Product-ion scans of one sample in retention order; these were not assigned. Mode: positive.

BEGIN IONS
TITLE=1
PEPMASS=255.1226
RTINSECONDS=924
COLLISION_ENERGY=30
57.5168 92
62.3662 93
86.1270 100
END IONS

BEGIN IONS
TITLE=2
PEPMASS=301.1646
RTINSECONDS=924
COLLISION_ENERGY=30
52.8923 85
111.4135 100
134.2754 94
276.1125 98
END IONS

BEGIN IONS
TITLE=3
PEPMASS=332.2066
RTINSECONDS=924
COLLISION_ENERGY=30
79.9455 100
89.6170 93
95.6072 93
232.1841 95
318.4015 95
END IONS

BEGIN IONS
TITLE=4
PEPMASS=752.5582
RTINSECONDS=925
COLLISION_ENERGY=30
146.9825 36
164.0095 15
184.0732 15
250.2542 18
361.2736 52
392.2930 21
628.5596 100
629.5604 16
709.5124 25
752.5503 59
END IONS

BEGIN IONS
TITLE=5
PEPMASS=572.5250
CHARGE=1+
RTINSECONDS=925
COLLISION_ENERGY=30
79.2411 91
257.3235 100
281.9619 94
END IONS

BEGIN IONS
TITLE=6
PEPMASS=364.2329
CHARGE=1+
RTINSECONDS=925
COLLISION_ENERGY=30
158.1990 88
185.8080 95
257.2676 100
300.2117 100
END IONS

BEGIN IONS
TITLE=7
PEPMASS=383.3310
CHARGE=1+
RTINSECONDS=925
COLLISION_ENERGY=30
67.0626 24
76.0159 27
172.8541 27
383.3300 100
END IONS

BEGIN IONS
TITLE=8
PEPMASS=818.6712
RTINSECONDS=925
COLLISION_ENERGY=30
146.9811 15
184.0728 100
185.0767 15
186.0789 15
504.7322 10
566.1329 11
699.8491 11
751.7343 10
END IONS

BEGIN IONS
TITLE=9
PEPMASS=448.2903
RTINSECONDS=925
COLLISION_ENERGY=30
51.4635 26
88.1121 100
104.5051 23
143.0489 27
END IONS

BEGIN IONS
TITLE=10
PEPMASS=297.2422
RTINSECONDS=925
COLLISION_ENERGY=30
53.7021 81
56.7200 80
135.5762 100
245.9602 71
END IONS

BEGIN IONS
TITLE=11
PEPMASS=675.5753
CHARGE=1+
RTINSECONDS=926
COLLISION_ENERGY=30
73.5039 82
78.7195 89
99.8997 88
109.1583 94
109.5209 85
133.2555 100
229.2980 92
375.5485 79
597.2912 92
END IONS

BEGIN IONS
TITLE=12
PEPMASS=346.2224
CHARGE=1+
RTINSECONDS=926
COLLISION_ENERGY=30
54.7382 72
57.3184 69
59.0604 100
119.7262 72
124.9232 68
136.7315 62
186.4187 71
END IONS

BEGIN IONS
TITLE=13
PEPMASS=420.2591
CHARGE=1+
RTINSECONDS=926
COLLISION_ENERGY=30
59.0602 100
88.1127 71
282.9598 80
381.7000 67
END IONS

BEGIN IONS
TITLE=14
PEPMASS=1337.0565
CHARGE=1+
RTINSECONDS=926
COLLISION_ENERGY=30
176.7475 97
879.6573 100
END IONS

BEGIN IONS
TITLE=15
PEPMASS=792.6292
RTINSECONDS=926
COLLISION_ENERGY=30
86.0963 5
124.9999 4
160.8597 1
180.1873 1
184.0731 100
185.0765 33
186.0776 23
187.0805 3
651.5302 2
705.8712 1
END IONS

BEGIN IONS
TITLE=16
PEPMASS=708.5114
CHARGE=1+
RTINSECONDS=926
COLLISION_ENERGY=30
162.8150 12
199.0523 10
348.0643 10
495.2657 95
542.1066 10
551.3275 100
552.3328 11
607.3926 77
663.4521 26
708.5067 11
END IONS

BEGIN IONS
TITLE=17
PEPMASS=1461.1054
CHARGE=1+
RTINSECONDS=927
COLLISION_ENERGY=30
307.2928 26
337.2764 35
464.2788 28
563.5389 77
592.5368 78
617.5524 100
690.8747 27
810.6190 37
893.6363 30
END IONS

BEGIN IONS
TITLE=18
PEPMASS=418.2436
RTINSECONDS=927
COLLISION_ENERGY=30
76.6363 78
77.4760 69
88.1117 100
99.2515 67
142.7105 71
280.6617 82
304.6041 76
END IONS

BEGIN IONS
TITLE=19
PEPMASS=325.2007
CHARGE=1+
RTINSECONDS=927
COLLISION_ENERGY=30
88.0251 98
89.0472 85
123.0802 100
146.9125 89
300.3683 97
END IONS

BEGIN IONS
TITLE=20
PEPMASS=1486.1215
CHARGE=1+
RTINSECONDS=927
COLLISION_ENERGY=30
184.0733 7
294.3163 3
307.3003 4
337.2733 48
338.2805 3
392.2908 11
587.5433 5
617.5500 100
618.5542 17
822.3983 3
END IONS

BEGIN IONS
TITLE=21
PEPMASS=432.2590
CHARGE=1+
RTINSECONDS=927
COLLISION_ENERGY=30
77.0897 45
88.1118 100
254.9850 55
289.0493 50
426.4297 40
END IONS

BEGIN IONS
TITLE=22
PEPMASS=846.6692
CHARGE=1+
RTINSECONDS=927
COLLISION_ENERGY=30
102.0546 2
118.1228 2
119.1540 1
184.0731 100
455.6511 1
788.6169 7
END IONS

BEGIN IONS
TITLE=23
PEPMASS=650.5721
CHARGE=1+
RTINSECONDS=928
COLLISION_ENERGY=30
101.0599 100
264.9659 85
334.2338 96
END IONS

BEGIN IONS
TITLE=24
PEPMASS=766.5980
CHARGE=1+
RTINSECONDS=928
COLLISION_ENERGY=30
105.0388 99
121.9568 79
178.1057 78
319.1945 88
334.3102 100
462.8474 93
END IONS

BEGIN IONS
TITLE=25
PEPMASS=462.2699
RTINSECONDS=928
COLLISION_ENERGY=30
67.0957 62
88.1122 100
214.9566 68
245.9118 73
358.9019 71
END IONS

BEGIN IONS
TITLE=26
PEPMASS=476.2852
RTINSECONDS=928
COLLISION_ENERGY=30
66.2701 95
74.2565 92
165.3339 100
258.3363 89
END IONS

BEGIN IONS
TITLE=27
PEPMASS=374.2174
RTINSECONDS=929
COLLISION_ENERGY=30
67.2898 75
86.2645 76
89.5323 73
237.7627 100
252.0671 76
290.5185 85
END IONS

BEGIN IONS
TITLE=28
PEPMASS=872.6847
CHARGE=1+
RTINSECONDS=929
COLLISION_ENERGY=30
184.0732 100
336.0963 6
381.2501 5
575.3168 5
814.6353 8
END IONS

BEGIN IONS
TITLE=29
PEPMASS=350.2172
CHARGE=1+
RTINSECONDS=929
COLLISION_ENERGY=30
52.6141 100
53.3464 83
78.6565 79
80.6689 90
83.3667 80
89.1847 82
101.6077 78
124.5467 81
146.2200 81
151.1650 73
END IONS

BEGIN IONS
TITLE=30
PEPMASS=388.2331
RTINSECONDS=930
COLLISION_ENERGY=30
88.1121 100
99.0446 46
108.0328 40
214.2131 47
END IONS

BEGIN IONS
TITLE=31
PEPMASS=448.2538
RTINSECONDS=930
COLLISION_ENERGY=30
59.0604 38
88.1120 100
233.7124 35
END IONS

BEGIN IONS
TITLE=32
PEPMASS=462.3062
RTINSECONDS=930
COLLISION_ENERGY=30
59.0602 100
64.7676 62
70.3441 62
87.6636 76
98.1693 59
102.1274 72
246.0800 66
END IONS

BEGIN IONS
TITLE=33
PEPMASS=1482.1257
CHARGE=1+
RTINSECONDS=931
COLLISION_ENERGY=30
184.0736 16
220.1773 11
330.2771 11
337.2729 89
338.2757 12
613.5537 94
614.5554 100
615.5708 17
766.9013 11
END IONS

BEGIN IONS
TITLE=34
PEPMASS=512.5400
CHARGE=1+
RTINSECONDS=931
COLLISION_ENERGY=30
59.0605 31
85.1017 27
89.0596 92
100.9857 25
133.0858 100
256.2627 65
393.1728 25
END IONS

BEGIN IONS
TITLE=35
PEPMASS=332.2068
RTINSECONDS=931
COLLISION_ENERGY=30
60.7946 97
60.8286 81
101.0594 100
138.7099 80
168.2928 79
END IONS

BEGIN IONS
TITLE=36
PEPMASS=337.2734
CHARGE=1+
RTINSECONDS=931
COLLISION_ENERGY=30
67.8747 71
85.8499 98
94.4830 73
102.0632 71
114.9444 80
123.0814 100
140.7462 81
184.2407 70
END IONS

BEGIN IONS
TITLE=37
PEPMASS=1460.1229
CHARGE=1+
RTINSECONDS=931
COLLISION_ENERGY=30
184.0734 59
337.2740 100
338.2776 60
376.3904 25
392.2928 37
637.7884 25
667.9508 26
935.6669 30
1329.6498 27
1454.5062 25
END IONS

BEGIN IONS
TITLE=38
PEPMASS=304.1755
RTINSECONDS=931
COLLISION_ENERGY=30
62.3137 66
109.3876 68
127.0744 100
158.6068 79
268.7909 71
END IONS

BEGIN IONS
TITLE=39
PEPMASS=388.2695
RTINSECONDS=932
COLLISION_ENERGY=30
53.3132 28
56.2029 23
61.6717 26
79.3199 22
88.1119 100
153.3368 25
167.3446 29
174.4517 26
END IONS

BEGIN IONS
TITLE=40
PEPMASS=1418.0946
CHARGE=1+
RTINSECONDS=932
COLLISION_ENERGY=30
294.3125 8
299.2572 91
307.2994 12
337.2738 100
392.2919 49
549.5203 11
587.5412 13
743.5042 6
753.0873 7
853.3514 6
END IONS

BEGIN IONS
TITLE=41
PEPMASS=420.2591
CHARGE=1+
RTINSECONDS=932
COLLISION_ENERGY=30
59.0603 100
113.0809 77
116.9142 73
123.0805 90
192.2265 77
END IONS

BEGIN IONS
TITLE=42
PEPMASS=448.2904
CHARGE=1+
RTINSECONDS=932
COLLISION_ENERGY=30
51.6318 22
69.2328 27
79.3219 22
85.4928 23
88.1119 100
180.4400 21
END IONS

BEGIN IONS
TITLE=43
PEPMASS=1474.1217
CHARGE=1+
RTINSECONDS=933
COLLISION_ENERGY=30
184.0738 26
290.9968 12
337.2748 34
392.2946 21
605.5482 100
643.5700 23
849.2055 15
END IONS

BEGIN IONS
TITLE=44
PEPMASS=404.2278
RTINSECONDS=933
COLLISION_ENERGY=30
59.0605 45
83.8818 45
88.1120 100
317.0607 44
END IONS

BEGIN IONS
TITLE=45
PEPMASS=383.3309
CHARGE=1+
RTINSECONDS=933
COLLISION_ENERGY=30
102.1273 18
148.1732 17
303.2878 16
306.1890 17
383.3280 100
END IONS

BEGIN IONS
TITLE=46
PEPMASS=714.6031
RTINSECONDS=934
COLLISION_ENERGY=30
113.0597 100
202.1053 54
209.2333 46
250.1088 47
286.8286 54
570.2437 44
END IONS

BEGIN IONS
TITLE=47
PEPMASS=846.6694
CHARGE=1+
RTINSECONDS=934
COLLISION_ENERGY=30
98.9676 6
99.6712 6
104.4053 6
184.0730 100
788.6149 8
END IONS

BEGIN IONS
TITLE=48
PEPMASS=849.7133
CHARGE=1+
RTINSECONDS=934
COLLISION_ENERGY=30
111.9934 13
184.0731 100
250.2526 16
268.2629 18
275.9085 15
504.3083 14
624.5909 40
633.5759 18
END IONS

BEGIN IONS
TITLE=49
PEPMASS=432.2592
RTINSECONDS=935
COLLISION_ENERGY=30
88.1121 100
127.0652 28
159.0654 35
184.9151 40
253.3099 30
END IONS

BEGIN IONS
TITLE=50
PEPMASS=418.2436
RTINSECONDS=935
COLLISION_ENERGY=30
50.8704 45
66.2421 49
71.9488 47
73.5193 53
88.1120 100
148.6316 48
224.4806 57
258.7825 62
END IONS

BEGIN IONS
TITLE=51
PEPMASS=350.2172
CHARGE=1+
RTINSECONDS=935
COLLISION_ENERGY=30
62.8596 100
64.7676 78
68.3519 82
69.7313 86
72.6985 83
82.7262 83
192.1510 87
330.0831 79
END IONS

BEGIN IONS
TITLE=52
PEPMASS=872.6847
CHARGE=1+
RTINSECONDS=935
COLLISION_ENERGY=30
184.0522 5
184.0731 100
375.9232 2
541.1360 2
629.7922 2
637.0570 2
746.6956 2
814.6346 6
END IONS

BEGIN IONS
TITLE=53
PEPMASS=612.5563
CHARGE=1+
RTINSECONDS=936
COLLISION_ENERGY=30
83.6718 100
99.8657 89
552.0216 87
554.8534 83
END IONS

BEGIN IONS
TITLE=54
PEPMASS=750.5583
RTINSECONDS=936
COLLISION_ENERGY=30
79.9169 5
88.1119 100
120.9661 15
125.9489 5
164.0085 18
439.2242 7
587.5392 6
591.5747 7
609.6005 7
707.4968 22
END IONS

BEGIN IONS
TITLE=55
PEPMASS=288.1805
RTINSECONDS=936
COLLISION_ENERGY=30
88.0755 42
106.0862 100
118.9315 14
227.2005 17
END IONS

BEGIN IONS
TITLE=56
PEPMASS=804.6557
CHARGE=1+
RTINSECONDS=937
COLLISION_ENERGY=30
184.0734 42
250.2531 19
268.2630 55
286.2740 16
389.0720 5
606.5817 18
624.5920 100
625.6007 13
642.6063 16
END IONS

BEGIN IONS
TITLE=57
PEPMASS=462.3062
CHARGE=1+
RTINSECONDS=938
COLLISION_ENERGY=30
59.0602 83
88.1120 100
97.9445 46
101.9099 43
102.1280 45
391.7982 42
END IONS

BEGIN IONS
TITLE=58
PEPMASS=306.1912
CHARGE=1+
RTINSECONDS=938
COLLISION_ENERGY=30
112.0121 100
113.0601 89
147.1939 84
220.2283 77
END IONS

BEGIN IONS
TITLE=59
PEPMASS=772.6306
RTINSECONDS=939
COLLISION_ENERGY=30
86.0962 2
104.1076 2
113.0967 1
125.0004 2
184.0731 100
236.2379 5
631.5680 4
END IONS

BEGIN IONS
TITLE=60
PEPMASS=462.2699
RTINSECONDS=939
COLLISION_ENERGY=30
50.0028 32
59.0603 37
88.1121 100
102.1274 35
255.0337 36
281.0959 36
284.9716 34
END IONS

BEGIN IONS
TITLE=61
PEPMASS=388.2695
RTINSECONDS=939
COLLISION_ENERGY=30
57.8743 22
64.1021 18
88.1118 100
310.1275 19
END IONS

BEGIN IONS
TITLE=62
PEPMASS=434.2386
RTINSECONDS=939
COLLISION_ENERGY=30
65.9126 40
69.9898 41
88.1119 100
97.0643 54
349.7177 52
END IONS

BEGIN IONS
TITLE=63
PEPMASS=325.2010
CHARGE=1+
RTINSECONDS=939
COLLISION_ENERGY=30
77.7786 100
85.9667 92
END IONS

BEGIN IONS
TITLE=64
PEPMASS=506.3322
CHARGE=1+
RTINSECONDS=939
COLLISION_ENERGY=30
88.1121 100
108.6898 39
123.0802 36
END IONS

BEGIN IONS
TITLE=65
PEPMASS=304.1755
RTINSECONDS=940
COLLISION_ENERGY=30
60.4884 100
72.9578 100
130.9687 100
213.5917 98
214.6137 95
END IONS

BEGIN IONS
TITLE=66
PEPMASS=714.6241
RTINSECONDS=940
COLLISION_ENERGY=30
79.6357 77
116.6180 100
242.2070 86
297.6205 77
301.0131 75
350.7548 97
END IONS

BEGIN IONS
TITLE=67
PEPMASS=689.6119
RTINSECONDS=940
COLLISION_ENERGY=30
114.1080 15
214.1557 15
286.2221 14
299.2584 100
468.7850 15
597.2380 14
618.8103 14
END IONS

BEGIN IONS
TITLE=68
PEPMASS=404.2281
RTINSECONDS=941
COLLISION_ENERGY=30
55.2827 38
57.3457 44
65.0933 42
79.4446 38
88.1119 100
99.0436 48
189.3086 39
END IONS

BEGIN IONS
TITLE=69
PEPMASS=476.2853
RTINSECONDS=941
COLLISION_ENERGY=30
88.1117 92
196.8848 72
278.2933 69
363.3501 100
END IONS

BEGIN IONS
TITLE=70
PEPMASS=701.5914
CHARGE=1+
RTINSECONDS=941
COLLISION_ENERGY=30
114.9216 56
133.0855 100
169.7889 50
194.9793 52
236.2071 55
294.3693 60
382.3036 68
END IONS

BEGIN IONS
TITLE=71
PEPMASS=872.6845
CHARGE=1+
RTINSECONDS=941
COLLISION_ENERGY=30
101.2328 7
135.4561 6
146.1041 6
184.0733 100
789.6812 7
END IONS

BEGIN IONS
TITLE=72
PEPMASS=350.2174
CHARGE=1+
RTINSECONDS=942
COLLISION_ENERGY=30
53.6535 99
68.1814 100
69.3232 93
179.1670 91
END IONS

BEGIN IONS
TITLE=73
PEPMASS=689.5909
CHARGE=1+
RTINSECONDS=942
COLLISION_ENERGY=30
103.5154 31
111.8377 35
165.6571 32
226.5402 32
299.2572 100
402.1801 35
536.7898 39
END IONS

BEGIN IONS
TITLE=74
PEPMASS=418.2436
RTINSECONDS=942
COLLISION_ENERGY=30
56.8336 55
61.6107 49
65.9888 56
77.2475 48
84.2707 44
88.1118 100
119.5391 46
170.8734 52
213.5374 48
END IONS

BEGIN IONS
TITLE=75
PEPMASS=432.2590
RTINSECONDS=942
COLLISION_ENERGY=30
59.0603 43
85.1194 29
88.1119 100
111.9093 26
119.0855 30
216.1662 28
275.2755 26
275.9012 29
END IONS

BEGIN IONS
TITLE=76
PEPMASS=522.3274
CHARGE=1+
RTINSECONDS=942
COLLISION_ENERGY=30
88.1118 100
114.0761 63
431.3246 63
480.1957 64
513.9024 60
END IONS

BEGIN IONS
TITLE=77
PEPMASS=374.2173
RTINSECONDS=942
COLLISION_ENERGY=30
67.9455 66
88.1121 100
108.8962 52
173.1727 57
END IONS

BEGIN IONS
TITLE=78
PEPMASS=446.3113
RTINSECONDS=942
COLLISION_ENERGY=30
88.1120 100
181.9602 32
222.8480 34
252.7508 41
END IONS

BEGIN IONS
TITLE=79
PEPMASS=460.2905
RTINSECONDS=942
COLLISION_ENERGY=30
88.1121 58
102.1276 55
119.0855 72
159.0655 100
185.2343 30
204.8409 33
383.3134 73
END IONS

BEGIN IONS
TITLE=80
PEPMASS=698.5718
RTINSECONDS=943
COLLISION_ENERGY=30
113.0594 91
216.8380 93
233.8715 81
252.1798 100
281.0052 97
405.8019 86
423.8372 98
END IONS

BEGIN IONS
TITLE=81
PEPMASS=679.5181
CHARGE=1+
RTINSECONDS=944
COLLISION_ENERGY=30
186.9527 30
234.1997 30
495.2635 75
551.3292 100
607.3889 51
END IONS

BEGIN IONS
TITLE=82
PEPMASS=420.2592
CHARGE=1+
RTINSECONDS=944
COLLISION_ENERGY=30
61.3226 82
99.0436 99
125.4972 91
156.2028 90
180.2781 87
308.7655 100
END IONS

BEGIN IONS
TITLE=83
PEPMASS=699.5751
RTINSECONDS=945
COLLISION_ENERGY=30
74.4010 86
97.4714 89
105.7494 87
116.6690 79
122.7655 93
276.4978 88
500.0262 89
507.5593 100
END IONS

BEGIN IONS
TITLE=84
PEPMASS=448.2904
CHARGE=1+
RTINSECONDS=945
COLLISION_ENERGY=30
59.0603 44
88.1120 100
138.8537 35
293.2557 35
363.1910 47
437.7047 36
END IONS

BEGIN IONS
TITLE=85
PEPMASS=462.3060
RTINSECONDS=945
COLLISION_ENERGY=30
59.9733 55
88.1120 100
88.4938 61
100.4454 66
115.2913 60
164.8303 65
172.7773 89
END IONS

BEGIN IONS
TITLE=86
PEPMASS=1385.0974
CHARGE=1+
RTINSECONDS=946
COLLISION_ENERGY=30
156.6734 88
414.6669 83
529.3321 100
END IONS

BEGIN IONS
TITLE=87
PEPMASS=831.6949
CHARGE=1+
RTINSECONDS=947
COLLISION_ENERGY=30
97.1013 9
102.1275 100
184.0744 17
589.5556 39
END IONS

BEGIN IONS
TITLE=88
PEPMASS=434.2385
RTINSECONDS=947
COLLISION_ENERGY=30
66.7374 100
68.1503 89
133.5743 96
292.9587 92
296.4506 98
398.3699 83
END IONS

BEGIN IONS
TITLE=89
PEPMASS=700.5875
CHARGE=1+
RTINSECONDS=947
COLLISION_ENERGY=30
96.7696 100
345.1275 89
END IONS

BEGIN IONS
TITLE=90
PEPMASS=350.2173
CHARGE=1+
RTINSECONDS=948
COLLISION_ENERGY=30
51.0314 96
52.0106 99
72.9293 97
86.8681 94
123.8811 95
154.1644 92
169.0923 91
199.2215 100
211.1710 93
241.2044 92
END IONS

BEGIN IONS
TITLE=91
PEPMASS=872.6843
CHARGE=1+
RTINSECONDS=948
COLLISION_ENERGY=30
184.0733 100
220.1580 4
375.1752 5
814.6450 6
END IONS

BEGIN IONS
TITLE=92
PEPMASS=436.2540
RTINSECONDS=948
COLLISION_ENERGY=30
51.0888 18
74.6357 15
149.0234 100
364.2498 16
END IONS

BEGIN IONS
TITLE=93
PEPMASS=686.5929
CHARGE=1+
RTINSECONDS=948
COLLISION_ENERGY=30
83.0494 28
89.0598 39
113.0599 100
331.1197 27
END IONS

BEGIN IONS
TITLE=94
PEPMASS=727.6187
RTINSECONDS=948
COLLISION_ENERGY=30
99.1200 17
337.2733 100
394.1679 16
538.2108 16
END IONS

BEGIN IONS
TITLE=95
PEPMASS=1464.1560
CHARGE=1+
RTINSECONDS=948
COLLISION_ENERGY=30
184.0734 16
339.2915 31
340.2926 19
577.5580 27
590.5592 31
591.5618 37
592.5646 18
605.5494 100
606.5511 91
607.5569 33
END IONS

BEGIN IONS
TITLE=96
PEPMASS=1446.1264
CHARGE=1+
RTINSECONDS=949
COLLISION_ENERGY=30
184.0735 5
266.9974 4
306.2815 5
339.2884 44
378.2791 10
575.5364 4
589.5546 100
590.5579 10
1197.3632 4
END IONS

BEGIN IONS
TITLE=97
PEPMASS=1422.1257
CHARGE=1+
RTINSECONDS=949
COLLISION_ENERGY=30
181.8746 22
184.0736 42
509.3257 28
540.2559 26
551.5398 75
552.5450 65
589.5583 100
590.5576 89
701.3069 27
856.6291 23
END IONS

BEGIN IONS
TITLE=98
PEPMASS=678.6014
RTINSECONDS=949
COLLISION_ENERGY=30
82.8339 82
160.4275 88
170.6080 100
177.9835 98
END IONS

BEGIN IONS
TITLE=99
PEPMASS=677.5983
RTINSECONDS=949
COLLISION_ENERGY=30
117.5762 100
461.7697 98
END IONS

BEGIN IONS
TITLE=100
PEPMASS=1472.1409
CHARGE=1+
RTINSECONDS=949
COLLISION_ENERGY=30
339.2882 54
363.2899 32
404.2926 16
589.5562 100
END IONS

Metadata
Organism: Caenorhabditis elegans
Acquired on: Thermo Orbitrap ID-X Tribrid
Time: day 1 adult
Medium: NGM plates with OP50, 51 mM NaCl
Material: whole worms (day 1 adults)
Genotype: wild type
Method: positive mode lipidomics, C18
This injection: sample source: C.Elegans tissue
Study: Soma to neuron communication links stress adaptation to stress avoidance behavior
